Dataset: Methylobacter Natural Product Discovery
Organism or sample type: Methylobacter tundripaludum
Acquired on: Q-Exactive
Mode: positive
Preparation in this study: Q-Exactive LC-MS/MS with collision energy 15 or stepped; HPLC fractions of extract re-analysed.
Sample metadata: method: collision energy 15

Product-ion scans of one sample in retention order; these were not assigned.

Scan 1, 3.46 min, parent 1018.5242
mass/charge = 461.2761 853.4464 558.2563 754.3777 717.3937 257.1244 430.1975 302.1381 726.3831 589.3349 699.3834 447.2241 296.1964 836.4194
Abundance = 1.000 0.858 0.646 0.487 0.195 0.158 0.144 0.130 0.074 0.072 0.072 0.069 0.058 0.054

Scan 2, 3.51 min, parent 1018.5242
mass/charge = 461.2761 853.4464 558.2565 754.3779 257.1245 717.3939 302.1382 430.1975 699.3833 726.3837 836.4191 447.2245 737.3528 296.1964
Abundance = 1.000 0.877 0.615 0.525 0.182 0.157 0.149 0.128 0.090 0.078 0.076 0.073 0.072 0.067

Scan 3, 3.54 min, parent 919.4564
mass/charge = 362.2079 558.2564 302.1382 754.3777 257.1244 430.1976 618.3253 447.2239 490.2664 168.0657 296.1237 197.1286 919.4576 901.4465
Abundance = 1.000 0.777 0.295 0.292 0.286 0.266 0.236 0.135 0.125 0.122 0.109 0.105 0.091 0.080

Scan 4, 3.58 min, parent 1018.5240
mass/charge = 461.2761 853.4465 558.2564 754.3778 430.1975 717.3937 257.1244 302.1382 726.3830 447.2241 836.4198 655.3092 699.3832 168.0657
Abundance = 1.000 0.759 0.605 0.439 0.160 0.154 0.144 0.137 0.071 0.069 0.054 0.053 0.053 0.053

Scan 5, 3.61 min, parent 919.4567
mass/charge = 362.2078 558.2565 257.1244 302.1382 430.1976 754.3779 618.3252 447.2240 168.0657 296.1237 490.2659 901.4468 197.1285 600.3151
Abundance = 1.000 0.711 0.318 0.276 0.239 0.228 0.189 0.136 0.108 0.106 0.101 0.095 0.084 0.072

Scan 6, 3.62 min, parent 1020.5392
mass/charge = 853.4461 463.2918 558.2562 754.3775 719.4093 257.1243 430.1974 302.1380 855.4521 462.2794 461.2759 447.2239 726.3827 168.0656
Abundance = 1.000 0.900 0.664 0.556 0.223 0.186 0.175 0.144 0.125 0.093 0.092 0.087 0.079 0.063

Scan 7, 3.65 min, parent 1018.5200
mass/charge = 461.2763 853.4467 558.2566 754.3780 717.3937 257.1244 430.1976 302.1382 699.3832 447.2242 726.3832 296.1964 296.1237 168.0656
Abundance = 1.000 0.789 0.630 0.454 0.168 0.160 0.147 0.129 0.072 0.069 0.063 0.061 0.057 0.055

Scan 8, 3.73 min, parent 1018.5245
mass/charge = 461.2762 853.4467 558.2566 754.3780 257.1244 717.3938 302.1382 430.1976 447.2241 726.3830 168.0656 296.1964 589.3350 296.1236
Abundance = 1.000 0.690 0.583 0.432 0.157 0.146 0.141 0.139 0.072 0.059 0.054 0.054 0.050 0.048

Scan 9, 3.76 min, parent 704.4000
mass/charge = 420.2020 494.1924 704.4012 494.6940 493.6863 485.1872 402.1913 493.1848 485.6887 168.1384 267.1953 452.3371 686.3907 494.1459
Abundance = 1.000 0.949 0.716 0.414 0.211 0.195 0.104 0.099 0.064 0.042 0.028 0.026 0.025 0.021

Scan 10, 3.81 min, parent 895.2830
mass/charge = 475.1053 877.3887 91.9278 91.9264 884.6328 761.3917 534.2233 595.1968 673.9023 715.2050 382.2475 619.3336 680.8011 126.0111
Abundance = 1.000 0.146 0.091 0.054 0.035 0.035 0.034 0.033 0.033 0.031 0.029 0.029 0.029 0.028

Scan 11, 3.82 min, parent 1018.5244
mass/charge = 461.2762 853.4466 558.2565 754.3779 717.3939 257.1244 302.1382 430.1976 726.3829 447.2244 296.1235 836.4200 699.3837 296.1964
Abundance = 1.000 0.852 0.630 0.448 0.180 0.167 0.153 0.145 0.079 0.077 0.069 0.061 0.060 0.054

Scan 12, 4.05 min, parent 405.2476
mass/charge = 405.2476 345.1335 275.1275 341.1640 323.1304
Abundance = 1.000 0.049 0.011 0.006 0.006

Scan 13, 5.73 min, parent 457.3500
mass/charge = 457.3504 416.1919 411.3255 289.1770 439.3214 416.3219 341.2484
Abundance = 1.000 0.040 0.013 0.011 0.011 0.010 0.005

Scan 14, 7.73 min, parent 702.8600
mass/charge = 226.9519 430.9142 362.9267 216.9232 634.7068 430.8404 294.9388 304.8938 617.3951 597.6417 423.1187 352.8980 557.7921 634.2319
Abundance = 1.000 0.675 0.646 0.264 0.246 0.108 0.067 0.063 0.056 0.055 0.054 0.053 0.053 0.053
